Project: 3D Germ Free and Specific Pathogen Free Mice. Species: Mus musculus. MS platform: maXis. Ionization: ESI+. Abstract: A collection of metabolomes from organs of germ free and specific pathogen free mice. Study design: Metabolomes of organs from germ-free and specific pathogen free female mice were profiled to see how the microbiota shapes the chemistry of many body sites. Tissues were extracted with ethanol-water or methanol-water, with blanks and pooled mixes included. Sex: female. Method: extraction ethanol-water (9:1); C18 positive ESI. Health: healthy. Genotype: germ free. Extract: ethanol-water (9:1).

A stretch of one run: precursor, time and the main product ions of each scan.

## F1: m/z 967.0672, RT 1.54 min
Mz: 143.061 height: 11
Mz: 430.688 height: 7
Mz: 455.299 height: 7
Mz: 590.995 height: 10
Mz: 613.669 height: 9
Mz: 908.043 height: 9
Mz: 922.008 height: 100
Mz: 922.917 height: 9
Mz: 923.015 height: 47
Mz: 924.017 height: 24

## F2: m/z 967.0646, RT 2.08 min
Mz: 183.103 height: 9
Mz: 252.166 height: 8
Mz: 339.137 height: 10
Mz: 583.663 height: 8
Mz: 690.643 height: 10
Mz: 857.434 height: 11
Mz: 879.500 height: 10
Mz: 911.604 height: 8
Mz: 922.009 height: 100
Mz: 923.010 height: 25

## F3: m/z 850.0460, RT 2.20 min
Mz: 152.069 height: 15
Mz: 375.282 height: 14
Mz: 456.959 height: 13
Mz: 457.830 height: 13
Mz: 599.988 height: 13
Mz: 719.850 height: 11
Mz: 807.993 height: 100
Mz: 808.993 height: 24
Mz: 809.110 height: 13
Mz: 811.008 height: 13

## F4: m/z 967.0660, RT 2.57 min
Mz: 132.842 height: 8
Mz: 136.038 height: 8
Mz: 185.086 height: 10
Mz: 358.135 height: 7
Mz: 619.751 height: 7
Mz: 799.585 height: 7
Mz: 882.368 height: 7
Mz: 922.010 height: 100
Mz: 922.138 height: 12
Mz: 923.019 height: 22

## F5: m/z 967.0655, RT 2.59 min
Mz: 129.050 height: 6
Mz: 263.890 height: 7
Mz: 427.160 height: 6
Mz: 566.828 height: 6
Mz: 782.705 height: 6
Mz: 815.934 height: 6
Mz: 922.008 height: 100
Mz: 922.136 height: 7
Mz: 923.010 height: 24
Mz: 924.003 height: 13

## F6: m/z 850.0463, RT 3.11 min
Mz: 152.055 height: 13
Mz: 244.135 height: 14
Mz: 393.126 height: 12
Mz: 446.834 height: 12
Mz: 550.176 height: 14
Mz: 808.000 height: 100
Mz: 808.999 height: 28
Mz: 843.908 height: 16
Mz: 844.936 height: 15
Mz: 846.480 height: 12

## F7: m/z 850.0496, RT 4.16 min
Mz: 173.127 height: 15
Mz: 317.040 height: 16
Mz: 447.847 height: 14
Mz: 612.153 height: 16
Mz: 621.999 height: 14
Mz: 690.606 height: 17
Mz: 807.997 height: 100
Mz: 809.014 height: 25
Mz: 810.015 height: 19
Mz: 810.193 height: 13

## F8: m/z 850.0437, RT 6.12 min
Mz: 126.053 height: 13
Mz: 350.111 height: 14
Mz: 437.195 height: 100
Mz: 438.195 height: 26
Mz: 519.897 height: 16
Mz: 550.292 height: 14
Mz: 579.162 height: 14
Mz: 807.997 height: 71
Mz: 809.006 height: 14
Mz: 809.113 height: 15

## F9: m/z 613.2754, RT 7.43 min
Mz: 158.938 height: 9
Mz: 301.139 height: 38
Mz: 302.145 height: 13
Mz: 333.238 height: 13
Mz: 335.125 height: 100
Mz: 335.228 height: 11
Mz: 335.255 height: 13
Mz: 336.129 height: 18
Mz: 336.208 height: 13
Mz: 337.131 height: 15

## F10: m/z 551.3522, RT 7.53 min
Mz: 184.073 height: 12
Mz: 186.085 height: 11
Mz: 252.094 height: 9
Mz: 255.231 height: 9
Mz: 277.214 height: 14
Mz: 298.346 height: 9
Mz: 301.136 height: 23
Mz: 398.830 height: 11
Mz: 457.435 height: 9
Mz: 551.355 height: 100

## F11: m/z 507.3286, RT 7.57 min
Mz: 142.950 height: 10
Mz: 164.929 height: 24
Mz: 176.069 height: 12
Mz: 279.196 height: 10
Mz: 297.176 height: 11
Mz: 305.169 height: 10
Mz: 334.188 height: 11
Mz: 367.326 height: 10
Mz: 397.410 height: 14
Mz: 507.326 height: 100

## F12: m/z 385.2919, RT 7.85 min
Mz: 101.026 height: 15
Mz: 109.107 height: 17
Mz: 135.094 height: 13
Mz: 183.111 height: 14
Mz: 213.125 height: 13
Mz: 234.245 height: 15
Mz: 313.208 height: 12
Mz: 325.272 height: 13
Mz: 346.239 height: 14
Mz: 385.289 height: 100

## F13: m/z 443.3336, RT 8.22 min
Mz: 121.086 height: 11
Mz: 149.023 height: 10
Mz: 164.922 height: 10
Mz: 167.043 height: 9
Mz: 172.129 height: 10
Mz: 212.076 height: 10
Mz: 237.941 height: 11
Mz: 239.126 height: 10
Mz: 272.904 height: 10
Mz: 443.332 height: 100

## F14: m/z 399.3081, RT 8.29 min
Mz: 106.946 height: 13
Mz: 143.983 height: 14
Mz: 164.930 height: 23
Mz: 173.133 height: 16
Mz: 177.165 height: 15
Mz: 182.937 height: 15
Mz: 199.065 height: 16
Mz: 213.105 height: 17
Mz: 353.302 height: 15
Mz: 399.307 height: 100

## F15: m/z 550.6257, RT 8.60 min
Mz: 187.111 height: 14
Mz: 220.997 height: 14
Mz: 237.143 height: 15
Mz: 241.039 height: 13
Mz: 277.139 height: 13
Mz: 308.906 height: 14
Mz: 385.322 height: 13
Mz: 421.260 height: 15
Mz: 460.185 height: 13
Mz: 550.631 height: 100

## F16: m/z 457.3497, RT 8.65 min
Mz: 164.939 height: 11
Mz: 175.036 height: 11
Mz: 205.112 height: 11
Mz: 225.204 height: 11
Mz: 249.186 height: 10
Mz: 311.154 height: 10
Mz: 319.043 height: 11
Mz: 329.156 height: 11
Mz: 439.482 height: 15
Mz: 457.350 height: 100

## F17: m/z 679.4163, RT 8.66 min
Mz: 152.077 height: 12
Mz: 155.107 height: 11
Mz: 184.071 height: 11
Mz: 203.022 height: 12
Mz: 325.133 height: 12
Mz: 347.264 height: 10
Mz: 382.179 height: 11
Mz: 385.275 height: 15
Mz: 422.334 height: 9
Mz: 679.418 height: 100

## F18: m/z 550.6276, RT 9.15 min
Mz: 131.088 height: 15
Mz: 223.109 height: 11
Mz: 251.195 height: 13
Mz: 269.142 height: 13
Mz: 271.121 height: 11
Mz: 309.133 height: 11
Mz: 318.741 height: 16
Mz: 341.230 height: 12
Mz: 437.991 height: 13
Mz: 550.623 height: 100

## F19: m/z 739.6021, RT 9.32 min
Mz: 112.976 height: 4
Mz: 184.072 height: 13
Mz: 380.165 height: 4
Mz: 381.298 height: 100
Mz: 382.299 height: 39
Mz: 383.301 height: 6
Mz: 395.253 height: 4
Mz: 419.316 height: 6
Mz: 467.136 height: 4
Mz: 736.413 height: 5

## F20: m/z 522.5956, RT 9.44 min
Mz: 113.071 height: 22
Mz: 123.038 height: 19
Mz: 124.090 height: 19
Mz: 158.970 height: 19
Mz: 253.086 height: 17
Mz: 345.193 height: 17
Mz: 354.701 height: 21
Mz: 381.330 height: 17
Mz: 383.338 height: 17
Mz: 522.596 height: 100

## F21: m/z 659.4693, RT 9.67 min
Mz: 83.086 height: 13
Mz: 293.204 height: 11
Mz: 311.332 height: 11
Mz: 331.137 height: 10
Mz: 335.246 height: 11
Mz: 350.963 height: 11
Mz: 371.119 height: 11
Mz: 372.261 height: 10
Mz: 451.190 height: 10
Mz: 659.463 height: 100

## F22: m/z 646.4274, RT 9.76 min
Mz: 210.995 height: 17
Mz: 211.090 height: 24
Mz: 262.146 height: 29
Mz: 281.172 height: 19
Mz: 301.199 height: 18
Mz: 349.227 height: 24
Mz: 526.467 height: 21
Mz: 534.317 height: 18
Mz: 585.556 height: 18
Mz: 646.426 height: 100

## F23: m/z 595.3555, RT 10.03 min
Mz: 189.137 height: 16
Mz: 191.094 height: 16
Mz: 215.130 height: 18
Mz: 267.123 height: 16
Mz: 279.203 height: 16
Mz: 321.131 height: 15
Mz: 537.393 height: 100
Mz: 538.395 height: 40
Mz: 539.604 height: 16
Mz: 593.370 height: 15

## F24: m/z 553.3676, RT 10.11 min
Mz: 109.105 height: 13
Mz: 225.133 height: 13
Mz: 226.248 height: 15
Mz: 245.186 height: 13
Mz: 263.132 height: 13
Mz: 381.465 height: 12
Mz: 467.399 height: 12
Mz: 550.630 height: 100
Mz: 551.351 height: 16
Mz: 551.630 height: 82

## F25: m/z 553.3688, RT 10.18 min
Mz: 141.092 height: 8
Mz: 193.091 height: 8
Mz: 254.287 height: 10
Mz: 262.085 height: 8
Mz: 265.109 height: 8
Mz: 277.210 height: 8
Mz: 281.101 height: 8
Mz: 550.624 height: 100
Mz: 551.375 height: 19
Mz: 551.632 height: 57

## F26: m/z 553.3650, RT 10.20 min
Mz: 89.058 height: 13
Mz: 113.134 height: 12
Mz: 177.112 height: 12
Mz: 214.250 height: 14
Mz: 363.250 height: 21
Mz: 371.162 height: 12
Mz: 505.354 height: 12
Mz: 550.630 height: 100
Mz: 551.347 height: 13
Mz: 551.630 height: 61

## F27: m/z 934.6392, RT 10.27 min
Mz: 415.173 height: 50
Mz: 471.244 height: 52
Mz: 527.299 height: 100
Mz: 528.307 height: 37
Mz: 637.298 height: 56
Mz: 638.301 height: 42
Mz: 693.361 height: 77
Mz: 694.368 height: 34
Mz: 731.421 height: 40
Mz: 749.426 height: 53

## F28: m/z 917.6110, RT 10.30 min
Mz: 415.180 height: 74
Mz: 471.234 height: 81
Mz: 472.236 height: 46
Mz: 527.295 height: 100
Mz: 528.306 height: 56
Mz: 581.244 height: 48
Mz: 582.248 height: 40
Mz: 619.290 height: 46
Mz: 694.357 height: 47
Mz: 731.416 height: 45

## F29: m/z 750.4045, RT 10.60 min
Mz: 124.088 height: 9
Mz: 162.998 height: 9
Mz: 218.011 height: 9
Mz: 235.128 height: 11
Mz: 285.126 height: 9
Mz: 494.467 height: 11
Mz: 709.382 height: 100
Mz: 710.382 height: 50
Mz: 711.381 height: 71
Mz: 712.382 height: 32

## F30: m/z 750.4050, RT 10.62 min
Mz: 242.207 height: 7
Mz: 263.155 height: 7
Mz: 354.394 height: 8
Mz: 373.232 height: 11
Mz: 709.378 height: 100
Mz: 710.382 height: 50
Mz: 711.379 height: 75
Mz: 711.489 height: 12
Mz: 712.121 height: 7
Mz: 712.385 height: 19

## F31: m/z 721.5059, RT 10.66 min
Mz: 97.066 height: 20
Mz: 172.923 height: 21
Mz: 219.131 height: 20
Mz: 311.080 height: 21
Mz: 435.155 height: 20
Mz: 607.387 height: 100
Mz: 608.394 height: 30
Mz: 644.761 height: 20
Mz: 663.444 height: 26
Mz: 685.431 height: 95

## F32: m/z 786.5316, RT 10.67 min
Mz: 123.090 height: 11
Mz: 124.088 height: 100
Mz: 125.095 height: 16
Mz: 126.101 height: 10
Mz: 138.907 height: 10
Mz: 184.073 height: 33
Mz: 293.095 height: 11
Mz: 374.059 height: 10
Mz: 384.024 height: 12
Mz: 663.462 height: 12

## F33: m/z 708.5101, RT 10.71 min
Mz: 495.263 height: 57
Mz: 496.271 height: 18
Mz: 551.326 height: 69
Mz: 552.332 height: 35
Mz: 553.334 height: 13
Mz: 607.390 height: 91
Mz: 608.394 height: 60
Mz: 609.391 height: 15
Mz: 663.451 height: 100
Mz: 664.455 height: 35

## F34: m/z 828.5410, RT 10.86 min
Mz: 124.088 height: 27
Mz: 148.086 height: 15
Mz: 163.064 height: 15
Mz: 164.115 height: 16
Mz: 165.112 height: 35
Mz: 166.097 height: 100
Mz: 375.251 height: 15
Mz: 415.138 height: 16
Mz: 581.369 height: 17
Mz: 826.536 height: 21

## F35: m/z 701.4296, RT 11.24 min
Mz: 125.024 height: 14
Mz: 166.096 height: 12
Mz: 304.142 height: 13
Mz: 362.164 height: 13
Mz: 394.744 height: 13
Mz: 423.258 height: 12
Mz: 455.269 height: 15
Mz: 547.429 height: 15
Mz: 625.376 height: 24
Mz: 701.427 height: 100

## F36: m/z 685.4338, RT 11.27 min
Mz: 291.159 height: 11
Mz: 311.932 height: 12
Mz: 342.344 height: 12
Mz: 355.139 height: 13
Mz: 497.264 height: 11
Mz: 516.526 height: 12
Mz: 551.403 height: 13
Mz: 683.419 height: 13
Mz: 683.450 height: 12
Mz: 685.434 height: 100

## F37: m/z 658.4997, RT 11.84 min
Mz: 135.009 height: 26
Mz: 227.028 height: 18
Mz: 249.070 height: 16
Mz: 371.264 height: 19
Mz: 461.068 height: 20
Mz: 529.353 height: 17
Mz: 546.378 height: 21
Mz: 615.517 height: 18
Mz: 655.964 height: 20
Mz: 658.498 height: 100

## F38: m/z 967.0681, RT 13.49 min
Mz: 273.101 height: 9
Mz: 329.910 height: 9
Mz: 746.144 height: 9
Mz: 768.715 height: 9
Mz: 790.701 height: 11
Mz: 842.615 height: 9
Mz: 862.009 height: 9
Mz: 921.624 height: 11
Mz: 922.008 height: 100
Mz: 923.013 height: 31
